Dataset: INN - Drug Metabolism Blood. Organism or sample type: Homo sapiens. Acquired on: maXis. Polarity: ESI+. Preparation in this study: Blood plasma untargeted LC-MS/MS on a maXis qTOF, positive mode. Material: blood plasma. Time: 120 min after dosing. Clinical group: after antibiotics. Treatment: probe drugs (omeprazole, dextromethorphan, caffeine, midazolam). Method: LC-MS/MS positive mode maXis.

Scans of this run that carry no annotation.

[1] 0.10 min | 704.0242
226.9444 2
448.7378 3
571.3170 3
601.9827 3
643.8910 3
644.0142 100
645.0055 21
645.9614 2
685.9799 2

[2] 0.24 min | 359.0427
96.9201 11
120.0002 4
138.0484 2
138.9138 3
189.0628 2
199.9877 3
204.0245 8
205.0282 3
232.8929 4
255.0322 6
269.0475 18
287.0576 3
301.0388 12
359.0414 100

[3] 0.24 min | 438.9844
80.9476 12
112.8946 7
138.9074 5
191.0372 9
196.8643 11
253.0188 7
256.8209 10
312.0574 5
325.8612 4
381.0300 27
397.0007 5
403.0068 100
404.0120 20
438.9806 5

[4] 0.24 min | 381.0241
80.9495 25
82.8917 6
82.9457 10
112.8943 5
138.9062 8
140.9037 8
164.9271 9
203.0523 100
204.0559 8
206.8935 7
221.0619 6
229.0565 6
254.8318 9
264.8559 9

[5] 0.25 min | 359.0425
112.8989 2
120.0043 2
199.9858 5
204.0224 3
226.0030 4
243.0300 2
255.0336 5
257.0508 3
269.0496 22
270.0465 3
287.0551 4
301.0388 11
315.0520 3
359.0425 100

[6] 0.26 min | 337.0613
132.0010 2
138.0509 1
146.0187 2
178.0066 2
203.0761 4
204.0239 12
217.0518 2
221.0541 1
221.0832 1
233.0492 2
247.0684 1
261.0448 1
279.0544 8
337.0614 100

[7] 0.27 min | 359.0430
98.9942 2
132.0045 2
199.9921 8
204.0242 4
255.0313 3
257.0465 5
269.0470 31
271.0583 2
287.0547 2
301.0365 6
315.0577 3
341.0239 2
357.0148 2
359.0426 100

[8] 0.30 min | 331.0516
109.9884 3
114.0645 4
160.0283 3
203.0476 5
225.0537 15
243.0670 8
251.0420 3
261.0753 6
269.0468 5
287.0532 13
288.0612 6
289.0339 3
305.0629 14
331.0526 100

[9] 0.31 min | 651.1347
203.0527 4
269.0489 8
301.0382 3
315.0784 100
316.0833 9
317.0838 4
337.0622 5
359.0424 75
360.0455 7
361.0493 3
381.0192 2
403.0066 3
438.9847 2
651.1350 27

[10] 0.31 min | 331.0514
132.0149 5
172.0279 5
183.0436 9
203.0522 6
225.0545 17
226.9978 4
243.0658 6
244.0658 6
261.0786 7
269.0411 10
287.0536 19
305.0612 25
306.0721 4
331.0527 100

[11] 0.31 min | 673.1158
189.0566 2
204.0241 3
315.0798 52
316.0837 7
337.0615 49
338.0619 7
359.0507 3
375.0078 3
381.0260 38
418.9802 5
454.9572 3
456.9139 5
456.9628 2
673.1163 100

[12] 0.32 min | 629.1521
204.0254 2
279.0547 2
315.0776 12
316.0843 2
337.0611 100
338.0631 11
339.0679 1
629.1500 9

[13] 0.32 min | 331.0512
179.0482 3
183.0466 4
199.0715 3
205.0639 4
225.0527 8
226.0224 3
243.0672 12
247.0635 3
261.0752 11
287.0538 9
288.0627 3
305.0666 22
306.0700 4
331.0526 100

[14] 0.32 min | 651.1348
182.0412 3
199.9928 2
269.0446 5
301.0317 2
315.0796 100
316.0832 17
317.0858 4
331.0564 2
337.0666 2
359.0426 62
360.0465 7
361.0524 2
403.0028 2
651.1400 20

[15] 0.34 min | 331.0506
124.0084 3
133.0330 2
168.0261 3
183.0455 2
199.0763 6
207.0285 4
213.0014 3
213.0589 2
229.0183 3
243.0625 3
287.0546 16
288.0632 5
305.0648 17
331.0527 100

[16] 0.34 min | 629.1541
189.0597 2
247.0635 1
315.0789 14
316.0879 2
334.0529 1
337.0610 100
338.0654 10
339.0719 2
629.1489 7

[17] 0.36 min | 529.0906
203.0395 10
203.0714 8
204.0222 36
210.9537 8
244.0679 13
247.0280 8
279.0540 19
315.0841 19
337.0606 100
338.0665 24
339.0653 21
351.9339 9
359.0408 65
361.0420 17

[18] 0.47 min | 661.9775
149.0163 8
203.0546 19
257.0759 8
315.0793 13
316.0562 10
316.0876 9
338.1154 7
368.9987 8
375.0174 7
396.9904 7
430.0180 11
539.9285 10
622.0254 29
659.9826 100

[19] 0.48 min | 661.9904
149.0137 9
280.0014 9
315.0789 23
370.8121 8
381.0263 10
397.0010 8
399.0191 11
416.7521 9
573.8956 10
622.0085 10
658.8782 11
659.9875 100
660.3246 11
661.9805 9

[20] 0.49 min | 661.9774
269.9333 9
315.0764 19
334.9370 10
355.9963 8
472.9797 8
519.9337 12
536.9290 9
567.9221 10
596.9137 9
600.8751 8
619.0043 8
622.0393 13
659.9813 100
661.9816 15

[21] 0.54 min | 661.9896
90.9749 11
175.1177 7
315.0722 5
316.0779 5
331.0432 8
369.0011 6
479.0009 9
486.6596 8
562.9242 6
565.8610 6
620.8366 7
622.0291 32
659.9034 7
659.9888 100

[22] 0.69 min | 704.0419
82.9429 3
210.0541 3
375.0134 4
538.9238 3
543.0462 4
570.9788 3
576.8200 4
602.0259 5
606.9226 5
632.6742 3
643.2134 3
644.0120 100
645.0110 13
646.0131 3

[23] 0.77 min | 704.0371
84.0792 4
134.9984 3
306.9515 7
310.9953 5
436.0148 9
493.9992 5
498.7938 5
611.0067 6
644.0112 100
645.0079 24
646.0160 4
662.7589 4
672.9109 4
685.9755 8

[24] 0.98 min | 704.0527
144.0115 2
403.9733 3
466.9012 3
508.7782 3
518.9760 3
582.0239 6
598.8065 3
599.9387 3
602.0333 3
644.0106 100
645.0090 19
646.0400 5
651.8647 4
685.9499 4

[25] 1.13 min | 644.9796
420.7162 74
442.7718 52
494.8183 60
526.7884 43
561.0586 64
622.0353 43
626.7879 48
634.7034 43
643.0780 100
643.4427 50

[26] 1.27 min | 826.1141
117.0532 5
188.0661 10
201.0905 4
205.0961 20
206.0990 3
451.2088 4
468.9366 4
602.9754 3
621.8937 8
622.0273 100
622.9897 3
623.0356 15
773.0043 4
779.8209 3

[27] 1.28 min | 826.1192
179.9324 8
188.0690 10
205.0970 25
327.0173 4
477.9958 4
513.7889 4
516.8726 4
539.9893 5
622.0255 100
623.0209 14
624.0312 4
646.0377 3
663.8536 5
731.9692 3

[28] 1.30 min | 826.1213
80.9471 6
188.0721 5
189.0690 6
205.0985 55
249.0596 14
393.9591 5
477.9762 6
540.0029 5
621.0161 5
622.0283 100
623.0334 20
624.0417 11
644.0154 10
787.9479 5

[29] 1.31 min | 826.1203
188.0678 27
189.0747 11
205.0955 24
206.0975 8
272.9498 3
507.0775 4
540.0093 6
576.8928 3
622.0286 100
623.0322 27
643.9933 8
648.7878 3
734.8229 3
777.1997 4

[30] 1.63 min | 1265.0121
272.9459 5
643.9097 6
643.9432 6
644.0167 100
645.0128 30
646.0144 17
920.2861 5
957.7206 9
982.5432 9
1185.5120 8

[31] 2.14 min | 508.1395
106.0691 11
151.0971 14
165.0047 7
177.0498 9
198.0587 100
232.9340 12
281.1352 9
318.0506 8
376.7812 9
392.9751 9
413.7216 9
420.7880 8
467.6909 15
508.1353 12

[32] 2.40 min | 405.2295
86.0957 52
116.0686 12
173.1277 22
175.1157 32
176.1151 12
201.1526 15
263.0174 17
288.2029 100
289.2057 26
310.6825 15
339.2145 12
353.8730 14
401.2876 42
402.2280 12

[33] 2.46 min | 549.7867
110.0690 8
138.0675 8
165.0777 8
197.0174 8
293.0049 10
296.1516 30
314.1973 8
325.1529 11
355.9743 9
428.9007 9
456.1929 10
481.2713 12
538.0379 8
549.7861 100

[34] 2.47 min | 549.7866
110.0697 18
130.0665 8
138.0659 9
159.0909 20
212.0315 11
293.0110 12
296.1479 22
324.1428 17
462.0122 11
493.0383 9
500.8719 9
510.5080 15
528.4313 12
549.7898 100

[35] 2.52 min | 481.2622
117.0647 9
150.0513 9
204.0298 7
222.8981 8
301.0990 8
340.9059 9
341.0930 8
352.9021 8
360.8180 10
373.0069 9
430.6541 9
438.9492 6
458.9819 9
481.2665 100

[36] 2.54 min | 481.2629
86.0928 5
132.1035 12
327.9888 6
351.9099 4
361.7971 6
362.0650 6
364.1122 6
372.6695 7
400.9188 6
417.1085 5
433.4272 7
438.8683 5
447.2073 4
481.2630 100

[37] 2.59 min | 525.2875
214.8351 8
350.8822 8
357.2116 8
360.7861 11
366.8863 9
377.9573 9
404.9019 13
428.8736 10
441.9300 8
450.0089 14
473.8151 10
477.9272 13
501.0674 13
525.2826 100

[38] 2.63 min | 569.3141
226.1117 7
226.8943 9
306.6741 8
337.1447 8
392.8513 6
409.8121 8
424.9754 8
433.1009 8
496.9487 7
507.2182 6
508.9187 8
532.9608 7
536.9034 11
569.3152 100

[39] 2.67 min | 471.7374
86.0986 64
111.0728 15
132.1033 100
135.8350 14
207.0894 24
209.1589 17
245.1911 14
295.0950 15
335.6504 16
393.2129 21
400.0744 19
404.9638 17
406.1841 24
453.3558 17

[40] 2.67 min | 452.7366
87.9944 32
139.0869 31
182.1534 66
209.1606 47
210.1513 74
226.1886 33
235.0669 25
328.9834 27
334.1919 26
336.2244 45
361.2051 28
361.6963 42
408.8397 26
435.3332 100

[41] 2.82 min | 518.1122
168.0687 6
203.0382 6
205.0328 6
297.0504 12
300.0543 6
324.0700 100
325.0738 17
326.0791 24
342.0792 27
343.0837 13
344.0735 19
392.8448 7
404.7756 9
408.9538 10

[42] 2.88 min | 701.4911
82.9432 4
140.0687 5
426.8495 4
432.0723 4
552.9109 4
554.7975 4
598.1806 6
606.0299 4
613.8936 4
642.0206 4
644.0094 100
645.0127 11
645.1395 5
701.4901 53

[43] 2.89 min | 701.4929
80.9471 5
83.0219 12
197.1183 5
220.8848 6
370.9006 5
483.0361 5
518.9470 5
541.0706 7
599.2947 5
643.9430 5
644.0132 100
645.0096 11
654.8277 5
701.4954 49

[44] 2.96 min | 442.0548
80.9458 8
121.0872 6
124.0377 7
151.0945 10
161.1308 9
182.0631 100
183.0524 16
296.8986 10
297.1415 14
362.1013 63
363.1045 7
364.0971 7
379.9781 8
385.2012 8

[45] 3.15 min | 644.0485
242.1559 72
396.8330 57
406.8009 61
418.8811 59
430.3101 70
478.8362 67
511.1145 67
522.9524 59
527.9639 65
542.8054 59
558.9750 70
575.1230 57
603.0322 65
617.6739 100

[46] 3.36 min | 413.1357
90.9766 12
142.9377 100
144.9254 8
160.1174 7
160.9521 12
164.0798 13
174.1301 7
226.9901 8
249.0673 10
277.1368 8
283.0850 12
352.1768 11
393.4492 10
411.2973 10

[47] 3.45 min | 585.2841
214.9081 17
225.0958 16
270.9176 19
281.1300 27
287.1340 39
299.1385 100
300.1411 49
427.1692 16
431.8279 22
490.2168 18
508.2224 26
558.0159 24
568.2491 32
569.2553 44

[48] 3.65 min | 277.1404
80.9403 4
99.9863 4
125.8287 3
157.0815 3
193.9594 6
201.0438 5
244.9390 4
260.9940 5
277.1399 100

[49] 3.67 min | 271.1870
103.9818 12
135.0117 9
174.0029 5
227.0573 8
243.8794 9
248.1254 9
253.1848 5
256.2660 9
271.1878 100

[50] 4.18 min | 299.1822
127.1123 10
149.1296 7
150.1550 5
227.1548 6
235.1314 10
248.0968 8
253.1728 4
254.1855 7
261.2017 6
284.9342 4
299.1812 100

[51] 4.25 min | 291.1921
184.0157 7
229.1075 6
235.9401 4
249.1215 8
291.1936 100

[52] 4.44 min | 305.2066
115.0745 14
191.0340 8
192.8467 8
212.2392 14
252.0969 17
256.8738 8
265.1113 10
271.9286 10
277.2102 8
283.8616 11
298.9029 5
303.1938 15
303.3002 8
305.2099 100

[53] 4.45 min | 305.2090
151.1455 10
203.0349 16
305.2057 100

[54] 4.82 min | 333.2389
132.9846 7
134.9902 9
143.9518 8
165.9890 7
181.0796 7
209.1575 9
309.8906 5
314.8730 9
331.2239 4
331.2671 8
333.2437 100

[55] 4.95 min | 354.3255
77.0059 13
99.0588 15
111.1136 11
149.1003 22
192.1875 12
247.1962 11
261.2271 14
301.2401 13
313.2952 28
331.3006 100
332.3085 27
333.3034 32
336.2893 14
349.3119 33

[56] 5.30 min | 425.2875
137.1339 7
181.0831 8
184.8892 6
239.2034 6
269.9518 7
284.8188 7
287.1111 7
320.8675 9
379.1608 10
400.3302 6
409.9171 9
421.1160 6
423.2605 11
425.2840 100

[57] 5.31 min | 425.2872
81.0713 16
135.1190 10
245.0332 9
311.2952 12
331.8496 12
336.3119 9
337.2097 9
363.3330 10
381.3134 15
385.1805 13
387.3310 16
388.2426 9
423.2371 10
425.2861 100

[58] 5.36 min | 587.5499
184.8818 7
269.2130 8
270.8636 9
283.2710 8
333.1063 7
355.1098 8
380.9462 8
505.7778 10
531.2981 8
534.3224 8
547.2490 7
555.4567 7
585.3932 12
587.5479 100

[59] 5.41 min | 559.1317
95.0836 4
224.0615 7
279.1533 5
283.1836 6
301.2049 6
337.2308 14
356.0730 5
373.1004 8
439.2179 6
477.2734 7
503.4193 7
556.5329 4
557.3246 4
559.1309 100

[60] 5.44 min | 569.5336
80.9466 2
311.3140 2
319.1504 2
385.1406 2
464.0451 3
509.0791 2
529.3135 3
535.3322 4
538.9305 2
551.5192 8
552.4996 3
566.3659 2
567.2891 2
569.5345 100

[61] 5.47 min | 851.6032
82.9398 6
184.0753 7
184.8873 9
284.8107 6
353.2675 8
361.2371 7
447.7265 7
458.1957 7
497.4029 6
503.1994 7
654.4094 7
700.2873 7
735.2905 10
851.6053 100

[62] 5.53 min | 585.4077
140.0650 20
242.0087 17
288.8353 32
299.1408 24
300.1446 21
310.2392 32
361.2374 100
362.2347 16
390.0696 23
455.3026 17
505.2986 23
553.4297 24
583.2469 30
583.4353 21

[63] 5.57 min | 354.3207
75.0254 9
99.0619 19
113.0749 14
131.0864 14
147.0752 9
209.0752 9
251.8711 9
313.2930 46
314.2888 13
330.3195 9
331.3039 100
332.3101 19
349.3105 18
354.3215 39

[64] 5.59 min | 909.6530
136.0461 12
283.0171 17
285.0306 9
342.7570 11
358.7620 9
381.2977 15
388.2869 9
431.3706 17
437.1800 19
608.9623 13
627.5377 19
672.8536 11
686.9738 10
909.6506 100

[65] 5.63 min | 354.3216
77.0045 21
95.0141 25
99.0599 18
113.0756 21
117.0734 11
127.0923 11
131.0874 14
147.0850 17
295.2672 16
313.2934 58
314.2973 10
331.3044 100
332.3018 13
354.3201 56

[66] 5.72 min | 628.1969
207.0318 17
223.0612 45
224.0636 21
266.9975 18
282.0414 19
299.0632 20
355.0728 93
356.0663 45
357.0637 18
359.0284 19
371.1013 100
372.0942 35
445.1273 30
625.0419 17

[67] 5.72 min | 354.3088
77.0065 23
101.0661 12
111.1156 26
121.0630 9
131.0882 19
135.0477 11
147.0901 11
148.0835 11
251.0857 9
253.2880 15
296.2867 10
314.3060 11
331.3051 100
332.3037 18

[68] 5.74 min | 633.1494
224.0615 3
281.0358 4
284.9988 3
287.0083 5
331.0988 7
355.0680 4
357.0756 4
371.0988 5
373.1046 11
374.0965 6
447.1201 7
449.1198 3
631.4549 3
633.1518 100

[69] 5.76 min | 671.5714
272.0482 4
300.1501 3
303.2259 8
304.2301 6
316.9274 4
364.2618 4
451.1442 5
585.4850 4
632.1628 6
633.1611 5
653.1685 4
668.5645 6
669.3999 6
671.5722 100

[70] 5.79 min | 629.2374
199.8230 6
313.1147 7
331.1004 100
332.1080 17
333.1066 11
343.1006 39
354.3095 6
371.1036 15
372.0995 11
373.1088 6
609.1948 6
626.3372 6
627.3428 8
629.2339 28

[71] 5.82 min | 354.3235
117.0692 11
147.0780 7
153.1691 9
181.0841 9
189.0414 9
217.1405 9
231.1944 8
259.0780 7
313.2643 8
313.2910 14
331.3024 100
333.3015 9
350.3159 8
354.3216 33

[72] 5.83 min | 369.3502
147.0964 11
162.9072 12
165.1625 10
201.1654 12
205.1936 9
217.2020 9
235.2407 11
243.2138 13
257.2180 10
285.0306 9
322.7632 9
367.2554 15
367.3117 9
369.3519 100

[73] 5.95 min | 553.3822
117.0963 5
170.9630 5
184.8894 5
235.1735 4
287.9382 4
304.8370 7
488.8272 5
498.4392 6
533.5071 5
550.5438 4
550.5690 5
550.6327 100
551.6352 35
553.3848 65

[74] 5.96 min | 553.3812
80.9463 6
153.1243 5
273.2004 8
306.1435 4
381.2205 5
388.7752 4
437.1900 5
511.2816 6
512.3285 6
534.5120 5
542.8813 5
550.6273 100
551.6365 66
553.3790 69

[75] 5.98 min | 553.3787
107.9631 4
122.9346 5
189.0017 4
220.8374 6
236.8375 4
303.8272 4
353.2698 4
413.2748 5
512.2935 4
550.3908 5
550.6289 100
551.6387 32
551.8699 4
553.3800 34

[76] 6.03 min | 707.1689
223.0653 3
225.0600 3
269.0041 3
282.0503 2
287.0110 3
356.0690 5
371.0993 4
372.1018 3
413.8459 2
431.1045 3
433.0820 4
447.1254 4
704.4548 3
707.1724 100

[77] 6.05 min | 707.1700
223.0628 3
283.0494 3
301.0659 2
356.0651 6
357.0740 3
371.1013 4
372.1013 4
373.1044 4
374.1071 4
429.0894 4
431.0819 3
447.1199 2
448.1263 4
707.1673 100

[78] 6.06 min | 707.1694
150.0438 2
223.0622 3
225.0403 2
266.9985 3
281.0472 2
355.0635 5
356.0750 3
357.0641 4
371.0953 3
373.1010 9
430.0865 6
431.0842 4
432.0880 3
707.1710 100

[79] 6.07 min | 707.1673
176.0980 4
216.9265 4
223.0579 4
285.0185 3
297.0689 4
355.0750 10
357.0671 8
372.0947 5
373.0912 4
447.1132 4
448.1123 4
503.1144 5
504.0981 4
707.1705 100

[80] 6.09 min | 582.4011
115.1107 8
180.8694 15
198.8637 9
210.8971 10
281.2780 8
312.3231 11
356.2120 9
364.9387 9
375.1942 11
403.3151 10
515.7408 10
537.5607 11
547.8641 10
582.4008 100

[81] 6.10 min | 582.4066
231.0567 13
248.8621 15
284.2997 13
327.3250 12
392.1280 13
425.8993 13
471.2262 14
491.0870 12
499.6593 11
537.5396 13
544.1929 11
579.3469 21
580.5595 11
582.3990 100

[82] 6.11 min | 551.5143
90.9756 53
148.9284 28
159.9725 28
171.0275 30
264.8499 26
282.2646 33
296.2586 100
297.2545 57
297.2863 28
313.2872 39
338.0877 30
431.3243 34
518.1332 30
535.4191 35

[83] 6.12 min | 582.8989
98.0706 30
177.1611 18
181.0912 25
184.0748 27
282.2880 30
298.8754 24
300.1362 32
309.2318 18
392.7874 22
518.4642 18
523.4768 25
547.4627 20
581.3159 18
582.8925 100

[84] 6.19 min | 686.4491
213.0132 63
370.9991 59
414.9606 63
451.7530 59
451.9992 66
520.4435 59
560.5175 61
567.4296 85
582.9438 100
606.7358 61
616.5738 81
643.2067 59
649.4653 61
651.2221 68

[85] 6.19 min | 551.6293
123.0420 7
171.0967 7
189.9709 7
254.2126 9
282.2775 11
298.3461 10
312.1586 9
356.2200 6
365.1549 11
405.2315 8
470.6723 7
521.3477 8
549.3594 8
551.6298 100

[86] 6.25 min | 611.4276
123.0180 8
134.9995 12
212.9961 8
213.1071 8
345.2869 12
358.7681 8
362.0305 8
406.7264 8
417.1106 10
602.5760 9
609.2068 11
609.3520 21
609.4371 11
611.4245 100

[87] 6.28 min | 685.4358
665.4468 1
685.4374 100

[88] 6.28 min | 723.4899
495.2656 3
551.3171 2
552.3311 2
607.3929 7
608.3954 2
663.4543 14
663.5129 1
664.4619 3
665.4572 2
685.4358 100
685.5388 1
686.4370 33
687.4413 4
703.4501 3

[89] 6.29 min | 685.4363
685.2811 1
685.4355 100

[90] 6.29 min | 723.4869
208.8875 1
439.2024 2
495.2642 3
551.3265 7
607.3906 4
608.3874 1
663.4544 16
664.4517 3
664.4999 2
665.4630 1
685.4340 100
685.6337 1
686.4382 28
687.4459 6

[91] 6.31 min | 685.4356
685.4352 100
